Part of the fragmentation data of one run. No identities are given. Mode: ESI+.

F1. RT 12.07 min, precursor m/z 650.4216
m/z	intensidade
158.9630	11
237.1198	10
243.1087	10
280.9571	11
309.1872	11
317.2068	8
365.2792	10
368.2750	9
382.8572	11
418.2505	9
443.0195	8
443.1662	11
538.3514	9
541.8156	7
552.5041	9
555.0425	8
559.8494	8
563.0230	9
568.7563	8
581.7107	10
587.8464	8
596.3992	8
598.7686	9
602.7881	9
603.8733	10
630.6065	10
641.5284	11
650.4248	100

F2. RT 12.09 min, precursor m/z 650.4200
m/z	intensidade
250.1722	6
263.1964	6
271.2448	5
276.8688	5
298.9705	5
329.2536	7
341.1352	6
366.1431	6
366.1735	5
398.9696	6
447.3698	6
511.1635	6
513.1723	5
517.8627	7
544.8354	5
558.0283	5
565.8835	5
566.4660	5
585.8026	6
603.7851	7
604.7904	5
629.0679	5
636.4622	5
645.6380	5
647.5155	7
648.4651	7
648.9039	5
650.4189	100

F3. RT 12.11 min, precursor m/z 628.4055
m/z	intensidade
129.9915	5
177.1135	7
184.8859	6
226.9584	5
238.9314	5
278.2249	7
292.9276	7
305.1550	6
313.9471	5
331.2138	7
369.3719	5
392.8871	5
396.9885	5
447.2562	6
447.8456	6
523.9220	6
528.8809	5
536.8469	5
559.5574	6
606.0907	6
609.8201	5
613.2504	6
621.4937	7
622.0247	6
624.3349	5
625.0334	7
626.0268	5
628.4055	100

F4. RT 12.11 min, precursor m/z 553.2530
m/z	intensidade
53.9727	7
194.9396	11
218.7881	7
268.0846	15
279.1652	11
308.9317	17
312.8338	14
321.8136	13
343.2152	12
357.1808	8
369.8655	15
387.3289	9
416.8555	8
417.9574	12
419.1888	10
420.1749	15
458.7350	10
471.1582	13
471.8021	10
485.1711	9
489.1508	10
492.9656	12
519.4944	9
536.5887	14
550.6255	65
551.4920	20
551.6320	32
553.2556	100

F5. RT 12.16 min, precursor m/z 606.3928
m/z	intensidade
177.1083	4
199.1245	5
260.9316	4
264.9526	3
298.8949	5
313.2177	3
314.9990	3
317.2070	4
318.2783	4
319.2199	4
320.8648	4
321.2250	4
322.2424	3
323.2435	3
327.2238	3
333.2600	5
365.1272	4
409.3120	4
467.8380	3
487.9809	4
539.9319	4
541.8436	4
566.0969	3
583.0076	4
603.9229	4
604.4385	4
604.5286	4
606.3934	100

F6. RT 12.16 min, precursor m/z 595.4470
m/z	intensidade
107.0807	9
189.0441	6
226.9550	13
254.1480	10
285.0854	7
307.1958	9
309.2171	100
310.2208	33
311.2341	25
327.2291	28
328.2271	6
329.2433	7
339.2805	7
350.2379	7
391.9293	8
452.4060	7
457.8789	6
459.9125	7
530.8419	7
549.4211	6
554.2833	6
556.3422	8
559.3694	8
589.1458	9
592.5044	8
593.4092	7
593.8214	7
595.4412	18

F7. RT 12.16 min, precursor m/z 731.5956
m/z	intensidade
124.9387	11
125.0001	9
184.0740	100
185.0788	11
186.0840	9
226.9488	9
233.0644	9
289.1049	10
296.8923	9
304.2588	10
308.2910	12
310.8869	10
323.1862	10
350.9459	11
352.9172	11
357.1998	12
391.3227	9
419.2810	9
442.2869	10
481.8895	9
589.5438	26
590.5566	14
591.5649	19
630.1870	10
643.9960	9
679.2640	9
728.5685	9
731.5912	35

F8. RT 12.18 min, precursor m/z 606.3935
m/z	intensidade
133.0892	7
158.9602	5
226.9585	4
287.2096	7
304.9569	6
309.2222	6
322.2316	7
324.6691	6
404.9189	5
410.0088	4
414.1903	9
469.8288	5
471.1714	5
472.9009	11
510.7543	5
520.1571	5
536.8425	5
570.5139	7
580.1230	5
595.3937	6
596.7736	5
603.4135	5
603.4789	14
604.4086	5
604.4506	6
604.5045	6
604.6170	5
606.3923	100

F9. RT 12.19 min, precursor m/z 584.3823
m/z	intensidade
133.0823	5
226.9615	4
254.2114	7
270.9795	5
287.2096	6
300.0969	4
311.2273	5
345.2795	5
350.9309	4
352.0167	4
362.7201	7
381.8065	6
440.7981	6
446.8439	6
485.8685	5
501.1922	6
503.0697	7
503.2840	6
536.5751	6
540.8293	6
542.9651	6
558.0333	6
563.1270	6
580.6888	7
581.2213	5
581.3557	6
581.3892	6
584.3829	100

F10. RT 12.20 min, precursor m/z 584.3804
m/z	intensidade
115.0774	3
133.0984	4
224.9303	3
244.9742	3
250.9031	3
251.7803	3
272.1799	3
278.9126	3
309.1873	3
309.8980	3
311.0834	3
331.9605	3
341.8930	3
343.2154	3
369.3414	3
442.2241	3
448.9541	3
449.1988	3
453.2614	3
492.8819	3
515.8450	3
516.8670	3
525.0024	3
540.8294	3
549.5610	5
552.2983	3
581.3931	3
584.3801	100

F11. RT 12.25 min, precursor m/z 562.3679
m/z	intensidade
119.0891	7
124.1191	7
173.0764	6
198.9699	5
267.1696	6
369.2533	5
378.2409	5
378.3261	6
397.1431	7
401.0354	9
413.4978	5
496.9016	10
497.2655	5
518.3476	9
519.2947	5
519.4218	6
538.8870	6
542.8953	5
548.2038	5
559.3549	6
559.3999	19
559.4339	7
559.8539	6
560.4115	11
560.5181	6
560.5703	6
560.8640	8
562.3650	100

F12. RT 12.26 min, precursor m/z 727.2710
m/z	intensidade
145.0993	9
149.1354	13
184.0732	35
247.1312	11
260.1893	11
260.9507	11
266.1751	11
267.1078	9
308.2953	11
340.9330	17
343.2262	12
369.7774	10
400.9597	10
404.3302	12
441.2868	12
451.8175	10
521.2831	12
530.5114	10
589.5600	57
590.5265	9
590.5580	14
633.8589	9
637.3008	11
659.2828	36
660.2886	25
676.7708	11
693.3771	9
727.2673	100

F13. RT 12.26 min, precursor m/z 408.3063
m/z	intensidade
108.0425	5
109.0481	3
122.0581	3
136.0757	5
150.0893	11
164.1013	6
166.0827	3
173.9310	3
178.1207	7
206.1508	7
207.1509	5
220.1660	13
221.1744	44
222.1782	8
236.1599	27
248.1576	5
249.1736	6
250.1773	100
250.2095	4
251.1809	19
262.0449	3
266.1723	26
267.1800	5
278.2071	4
360.1244	3
362.3002	8
406.2943	14
408.3077	6

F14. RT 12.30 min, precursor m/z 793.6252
m/z	intensidade
108.0404	4
139.0763	6
164.1053	7
174.0938	4
182.1574	4
184.0720	10
205.1357	4
206.1510	10
220.1709	11
221.1743	30
222.1797	11
223.1844	8
236.1594	8
248.1622	6
250.1774	77
251.1830	11
266.1717	21
327.2380	4
362.2984	10
363.3074	5
372.9145	4
406.2893	13
408.3070	100
409.3106	28
409.3689	4
410.3129	4
421.4883	4
636.8337	4

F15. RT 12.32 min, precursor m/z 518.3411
m/z	intensidade
149.0551	3
217.1045	4
264.9167	3
270.9793	4
271.3168	5
298.9531	3
305.1583	4
323.1143	3
327.7673	4
330.2220	4
331.2209	4
345.8970	4
353.2721	3
361.2279	4
369.3487	4
393.3051	3
404.9185	5
417.4000	3
427.8780	5
440.1753	4
457.8060	3
460.1895	4
477.3313	5
504.6597	4
515.3157	5
515.3852	13
516.3889	5
518.3403	100

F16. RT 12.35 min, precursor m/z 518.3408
m/z	intensidade
95.0843	17
270.3187	18
277.9230	17
278.0724	18
329.2068	15
329.8644	12
339.1497	18
344.2301	14
405.8365	15
410.9201	14
447.8879	16
449.3085	12
465.0913	12
472.1310	14
475.3200	25
475.3972	14
476.3349	15
477.2694	13
477.3379	12
478.3438	17
479.3323	13
485.7896	16
487.2821	14
515.3283	14
515.3672	16
515.5422	13
516.1524	15
518.3401	100

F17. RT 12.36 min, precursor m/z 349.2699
m/z	intensidade
157.1019	9
264.8522	12
264.9332	7
280.9938	10
288.1109	7
289.2222	8
289.2572	11
301.2081	8
303.2737	10
306.2408	7
309.1803	14
309.2162	17
311.2308	10
311.3186	14
312.2850	5
314.2083	9
327.2310	5
329.2466	7
347.1644	5
347.2943	10
349.2704	100

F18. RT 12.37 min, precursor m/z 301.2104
m/z	intensidade
95.0842	7
122.1052	6
124.1213	8
149.1306	5
187.1415	6
189.1644	9
210.9381	5
212.2495	6
214.1995	7
221.2294	8
222.1806	4
225.1810	6
239.2330	8
240.2346	18
245.1236	8
257.1837	6
257.2477	10
258.2513	53
259.2516	8
275.2585	6
276.2586	14
285.1625	5
296.1828	5
299.1254	5
299.1563	5
299.2390	5
299.2906	4
301.2118	100

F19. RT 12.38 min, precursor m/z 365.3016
m/z	intensidade
107.0827	15
128.0567	12
158.9579	13
159.9657	19
184.0723	10
205.1939	9
240.2468	7
286.1380	7
301.2045	11
309.2173	26
319.2269	8
323.1968	11
327.2242	13
331.1631	8
331.2139	9
345.2313	9
346.1231	13
358.2574	8
362.3183	6
363.2432	40
363.3178	16
365.3033	100

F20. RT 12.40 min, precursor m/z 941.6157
m/z	intensidade
145.0444	11
165.1137	12
196.0749	11
218.1997	12
221.1760	14
244.9802	13
250.1752	11
337.1365	14
347.0937	14
405.8843	10
408.3070	12
450.8153	11
481.2117	10
522.5924	15
536.7407	12
553.2598	11
554.2312	11
591.0790	13
622.4315	12
675.1356	10
685.3757	17
686.3723	10
725.3911	10
779.5598	24
809.6517	12
893.8760	12
939.5963	10
941.6183	100

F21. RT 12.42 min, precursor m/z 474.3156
m/z	intensidade
133.0893	12
135.0018	12
137.0770	11
147.0768	13
178.1218	13
192.1350	18
220.1652	10
221.1752	28
222.1746	20
250.1754	25
255.2056	10
267.1745	17
327.1086	11
360.8880	14
362.2769	12
362.3073	14
363.2017	12
382.0595	9
391.1771	9
400.0997	11
407.3937	10
408.3139	10
444.8270	14
453.3421	11
459.3344	12
460.3224	11
471.3117	20
474.3141	100

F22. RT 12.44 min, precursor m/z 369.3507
m/z	intensidade
109.1002	17
119.0849	10
121.1018	8
123.1158	8
135.1164	8
145.0971	8
147.1161	14
151.1474	11
160.1219	10
161.1339	14
165.1644	10
176.1562	8
184.0724	8
184.8942	8
202.1607	9
207.2117	10
215.1805	10
217.2016	9
233.2260	8
244.2086	9
258.2286	8
273.2601	9
301.2083	8
327.2419	9
329.2431	9
367.0999	9
367.2944	11
369.3527	100

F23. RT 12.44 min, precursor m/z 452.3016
m/z	intensidade
131.0879	11
135.0041	8
145.0947	12
173.0792	11
200.8667	13
212.0179	11
230.9726	12
243.9505	10
245.0924	12
264.2729	9
269.2233	8
281.1842	8
291.2681	13
301.1254	7
319.8640	12
361.7544	12
364.1621	9
364.2380	15
366.8115	11
370.1759	11
384.2997	10
393.2860	8
399.3557	11
415.3011	10
433.3258	8
449.2985	8
450.3724	14
452.3051	100

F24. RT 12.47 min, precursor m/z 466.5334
m/z	intensidade
107.9639	9
159.0056	8
239.2329	5
242.2839	8
243.9441	19
262.9188	6
268.9782	7
287.2365	9
311.1078	7
350.8488	5
357.2260	14
403.8942	7
425.2927	8
431.2482	7
436.3217	9
446.1793	11
463.2731	4
464.3318	7
464.3661	5
466.5318	100

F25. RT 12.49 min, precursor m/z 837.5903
m/z	intensidade
104.1070	8
128.9522	8
146.9815	9
184.0720	25
200.9481	9
202.9844	8
247.0215	8
266.2528	8
275.1327	8
287.9956	9
301.2042	9
305.9757	8
340.2202	10
390.3621	8
430.8965	9
449.9028	8
549.8541	8
652.6041	11
653.6038	12
653.6520	8
654.6149	10
691.4703	9
777.5897	10
778.5977	10
778.6381	11
833.5778	8
835.6630	27
837.5876	100

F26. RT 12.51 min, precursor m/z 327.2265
m/z	intensidade
135.1219	9
138.1344	3
147.1128	7
167.1507	8
174.0333	8
199.1636	5
242.8852	7
247.2484	6
248.2462	5
260.9571	6
265.2537	7
266.2557	10
268.0844	8
285.1859	6
285.2608	6
286.3179	6
307.9494	5
309.3200	6
323.9341	3
325.2213	6
325.2691	9
327.2250	100

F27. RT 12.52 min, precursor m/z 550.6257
m/z	intensidade
184.8876	7
237.1166	7
264.2693	7
280.8902	11
286.9565	10
298.3417	11
306.8851	7
309.2745	6
321.0463	7
324.8374	6
353.1669	6
384.2133	11
409.1425	8
412.2885	5
453.2568	6
478.3651	6
483.1477	7
490.7717	7
493.3190	8
506.5706	6
509.3246	6
509.3560	6
517.8307	12
518.4877	11
536.4917	5
543.2708	13
548.4134	5
550.6249	100

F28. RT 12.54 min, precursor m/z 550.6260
m/z	intensidade
121.0979	6
136.1140	7
214.1210	9
243.2019	7
280.3004	5
282.2764	7
296.3234	6
298.3430	11
299.3424	6
315.0061	6
327.2351	5
390.3116	6
405.3797	6
409.1752	5
444.9781	8
456.3259	10
463.0207	5
491.3588	4
508.3196	6
517.3242	8
533.1417	4
541.8112	5
543.8050	4
547.0167	5
547.7198	7
548.8708	6
550.6284	100

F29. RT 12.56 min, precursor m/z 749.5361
m/z	intensidade
146.9874	8
150.1253	7
164.0083	5
184.0744	13
185.0744	7
250.8810	8
266.8998	7
294.9477	5
327.2453	12
352.9059	8
371.1873	5
397.2742	7
488.8825	6
570.5203	8
573.0266	6
596.8271	6
599.4067	6
604.5387	6
605.5464	11
645.0164	6
653.8260	6
660.7755	6
683.5186	8
711.3948	9
747.2520	7
747.6088	6
747.6927	7
749.5374	100

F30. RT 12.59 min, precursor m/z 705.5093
m/z	intensidade
134.9984	14
135.1150	10
184.0693	27
185.0700	10
228.9627	9
239.2392	9
247.1313	9
267.2348	14
300.3141	11
308.2950	11
316.1833	12
327.2453	10
353.9236	10
358.9207	10
395.3011	11
406.3017	10
507.4941	9
562.5260	17
563.5428	23
564.5332	29
564.5747	9
566.5521	12
605.3757	12
652.3967	12
671.5469	10
702.9058	13
703.5647	17
705.5115	100

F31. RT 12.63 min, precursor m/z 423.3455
m/z	intensidade
117.0716	16
135.0051	11
158.9669	12
159.1162	15
165.1319	13
177.1216	15
201.1348	11
209.0580	15
222.1928	12
226.9467	10
236.1679	11
258.0337	12
264.2632	9
274.9589	6
277.2468	11
287.2638	7
293.2278	8
313.2180	11
329.8248	7
339.2635	15
353.2653	14
379.2950	11
388.7682	13
392.2802	7
421.2519	8
421.2897	9
421.3214	15
423.3455	100

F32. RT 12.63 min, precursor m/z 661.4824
m/z	intensidade
117.0910	10
201.1630	11
226.9617	10
232.2208	9
265.2671	8
284.9508	8
291.0983	8
311.2346	11
341.8786	8
354.1598	8
360.0795	9
361.2323	9
364.2647	8
391.2561	8
456.8407	7
478.4268	9
479.8034	12
481.9069	9
501.7274	8
539.1511	9
540.5707	8
571.2228	7
603.1747	8
614.4099	8
627.4077	9
658.3925	8
659.4158	8
661.4802	100

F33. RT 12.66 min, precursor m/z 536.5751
m/z	intensidade
129.9897	12
173.0714	11
196.9429	11
244.9899	9
281.2880	13
282.2766	20
284.2912	11
299.3598	8
299.8214	8
309.3170	8
315.1900	11
326.9649	14
335.0027	12
336.9179	9
339.2159	10
368.3824	10
445.3311	9
448.2758	12
450.3091	7
477.3391	11
481.3522	8
487.8098	8
492.5381	12
493.3176	9
493.5735	12
495.3109	11
498.2075	11
536.5736	100

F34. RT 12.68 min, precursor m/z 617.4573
m/z	intensidade
139.1093	18
149.1281	14
175.9527	13
183.1769	17
192.9994	12
274.9251	12
291.9305	15
303.2390	17
329.1237	14
331.9617	17
332.9366	16
386.2408	14
410.2627	15
471.3139	12
475.9960	12
478.9706	13
501.8875	12
526.5356	12
539.9926	25
547.8406	13
557.1656	14
559.5151	13
568.3577	13
602.0212	13
614.4104	17
614.5178	12
615.4261	19
617.4554	100

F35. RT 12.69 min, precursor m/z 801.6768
m/z	intensidade
121.1045	11
125.0020	10
135.0040	10
146.9800	10
184.0733	100
185.0690	11
195.0008	10
260.9572	11
270.9759	9
308.2675	13
324.9631	9
379.0349	11
458.1599	12
464.9122	10
512.9876	10
514.8870	9
518.4109	9
519.4083	9
521.3196	9
532.9530	12
620.6011	11
652.6000	10
666.5997	10
747.5239	9
764.5917	11
799.3560	10
800.0201	10
801.6749	15

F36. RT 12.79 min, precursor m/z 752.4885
m/z	intensidade
125.1322	6
164.0107	8
177.1054	6
177.1610	7
184.0695	8
186.9917	7
201.1627	6
214.1819	6
226.9463	7
249.2223	6
286.9901	7
289.2920	7
306.9757	6
340.2423	7
378.9106	6
381.0443	6
396.8336	7
416.2094	6
449.2742	7
496.5732	6
538.9514	7
589.5492	12
590.5603	7
611.5342	7
614.5123	7
712.5393	9
749.5324	9
752.4872	100

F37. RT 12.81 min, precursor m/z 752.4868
m/z	intensidade
123.1167	9
135.0027	5
145.9949	5
146.9826	5
164.0083	12
184.0751	13
205.1483	5
226.9507	5
270.9875	6
286.1952	5
304.9673	6
399.8208	5
404.9027	5
429.7987	5
546.8488	7
570.5071	6
573.4723	7
589.5515	15
591.5729	10
611.5472	10
630.5463	5
709.5463	5
710.5507	5
712.5468	5
742.5152	5
749.9797	6
750.4965	6
752.4896	100

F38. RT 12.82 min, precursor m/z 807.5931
m/z	intensidade
125.0009	13
127.0407	15
171.1183	13
174.9525	13
184.0734	100
185.0769	16
200.9482	19
275.1627	12
312.8197	12
315.0165	15
335.1663	12
355.2764	12
390.9683	13
523.3147	14
523.5576	14
525.2625	13
525.3328	29
526.3437	12
600.8675	13
626.5753	19
720.4791	15
730.9797	13
741.5556	12
775.0090	31
803.6449	15
804.6615	19
805.5856	27
807.5910	45

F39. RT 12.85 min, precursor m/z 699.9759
m/z	intensidade
184.0737	100
185.0742	9
211.1492	10
222.1421	9
226.9525	8
282.8952	7
312.3026	13
366.8976	10
370.8231	7
371.1566	11
385.3535	8
420.8962	8
482.9250	7
497.3190	7
559.3551	7
562.5007	9
603.5115	7
630.9564	8
691.3194	7
696.6457	12
697.4238	7
697.4626	7
697.5279	11
697.6630	8
697.9810	10
698.4333	9
698.4711	13
699.9730	24

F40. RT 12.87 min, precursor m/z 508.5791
m/z	intensidade
159.9658	8
194.9342	10
226.9526	10
257.2955	5
264.2663	12
268.2966	10
270.3289	7
271.3237	8
283.1632	9
289.1693	5
325.2683	9
339.1790	8
376.3045	6
382.3124	9
421.8442	8
448.3261	8
451.2343	11
465.3275	9
468.2040	6
474.1050	8
481.8192	10
490.5228	9
496.3477	7
505.3132	9
506.3248	8
506.4995	9
506.5353	11
508.5811	100

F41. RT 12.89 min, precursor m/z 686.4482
m/z	intensidade
150.1302	4
173.0529	2
184.0696	2
215.1473	1
230.0089	1
244.1463	1
256.9636	2
262.9189	1
265.1600	1
280.8906	1
285.1358	1
302.2176	1
336.9469	1
399.3715	1
416.8760	1
504.3652	1
504.7675	1
550.2704	2
560.8719	2
563.3869	1
600.8549	1
626.4853	1
644.0212	2
676.4659	1
679.3781	1
683.9784	2
684.4352	1
686.4509	100

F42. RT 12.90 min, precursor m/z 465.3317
m/z	intensidade
136.0072	16
197.0824	14
199.1244	22
200.9524	18
226.9525	15
237.0770	17
242.2860	21
243.9380	12
243.9660	16
245.1424	15
272.0454	13
286.3132	11
311.8069	17
330.9098	13
340.2942	15
352.8275	12
353.2276	17
382.2890	18
403.3226	28
422.3757	13
423.3102	16
446.2931	18
451.3230	11
462.1816	11
463.2987	13
463.3112	18
463.3676	15
465.3329	100

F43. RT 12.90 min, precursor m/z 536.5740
m/z	intensidade
158.9705	8
204.0071	13
218.9620	6
249.0121	8
253.2604	11
264.2663	8
266.9649	9
279.1786	11
281.1473	10
282.2810	7
282.3131	11
283.2843	14
284.2939	11
285.2942	9
314.1977	8
336.9302	8
395.3171	7
448.9415	13
451.3991	9
465.3403	10
465.8299	10
493.3636	9
493.5316	7
495.3501	7
520.5486	12
534.3002	6
534.5993	11
536.5756	100

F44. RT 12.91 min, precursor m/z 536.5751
m/z	intensidade
114.1421	8
121.1045	6
163.0743	8
175.1537	6
236.9208	7
244.9835	7
269.3081	8
278.8395	5
281.2946	7
282.2726	9
282.3204	9
283.2846	6
284.2924	15
316.1940	9
354.3731	6
366.1433	6
386.1823	6
404.9310	8
423.1819	9
472.8967	7
473.3209	8
493.3260	9
493.3681	7
495.3398	8
496.9597	7
503.3690	9
533.3806	8
536.5771	100

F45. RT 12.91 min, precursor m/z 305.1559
m/z	intensidade
107.9637	7
175.0721	7
183.1124	10
303.1871	10
303.2252	8
305.1567	100

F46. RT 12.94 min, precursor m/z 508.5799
m/z	intensidade
135.0036	6
158.9628	8
225.1634	7
226.9532	5
256.2722	6
262.9517	7
263.9337	9
270.3173	7
281.2982	6
301.7861	5
303.1290	6
342.2108	8
345.9653	4
353.9250	8
365.0297	4
372.3745	3
375.8004	6
407.2589	7
440.0609	3
448.2987	6
449.3064	5
463.2585	5
463.3399	4
466.3435	6
506.3901	9
508.5869	100

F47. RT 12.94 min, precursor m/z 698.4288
m/z	intensidade
98.0702	10
135.0036	9
164.1407	9
181.0846	10
184.0747	57
226.9498	8
233.1529	9
233.9406	9
270.9836	10
280.2643	9
291.9008	9
311.2903	10
403.2244	10
543.5621	11
546.8336	8
560.9595	8
561.5323	9
613.2545	9
664.3760	9
664.4410	100
664.9431	41
665.4429	47
665.9483	8
685.5905	8
695.4504	11
696.2045	9
696.4953	13
696.6601	13

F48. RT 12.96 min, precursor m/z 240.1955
m/z	intensidade
111.0806	58
125.0991	100
135.0070	66
170.1247	60
181.1699	53
222.1927	49
238.1633	48

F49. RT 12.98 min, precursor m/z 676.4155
m/z	intensidade
122.1047	12
135.0088	11
226.9496	11
269.1909	11
336.9332	13
340.2731	11
341.2135	11
362.8767	13
363.2521	12
374.1969	14
406.9092	14
451.0247	12
483.3516	12
495.5787	12
516.2499	12
520.7999	12
535.5042	17
592.5013	11
642.4279	100
642.6417	14
642.9345	90
643.4338	30
643.9493	14
644.6537	11
657.5042	11
671.2106	12
673.4863	14
674.5002	24

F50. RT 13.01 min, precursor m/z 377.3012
m/z	intensidade
175.9528	6
226.9406	8
229.1315	9
240.8983	7
242.9032	10
243.9474	15
256.1476	11
258.1263	7
264.2955	11
266.9032	7
289.1591	7
311.9265	7
317.2814	9
320.8292	9
334.3036	8
346.7715	9
347.2906	6
375.1550	8
375.2051	8
375.2398	9
377.3014	100

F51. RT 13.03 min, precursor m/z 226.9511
m/z	intensidade
111.1135	75
115.9651	80
116.9512	68
143.9534	41
145.9493	82
158.9630	73
166.1537	80
167.1737	87
170.1486	100
178.9671	87
184.2019	84
185.2027	98
200.9738	91
201.9766	79
211.1174	75

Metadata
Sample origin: Veillonella sp. 6127
Mass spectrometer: maXis
This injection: material: biofilm extract
Study: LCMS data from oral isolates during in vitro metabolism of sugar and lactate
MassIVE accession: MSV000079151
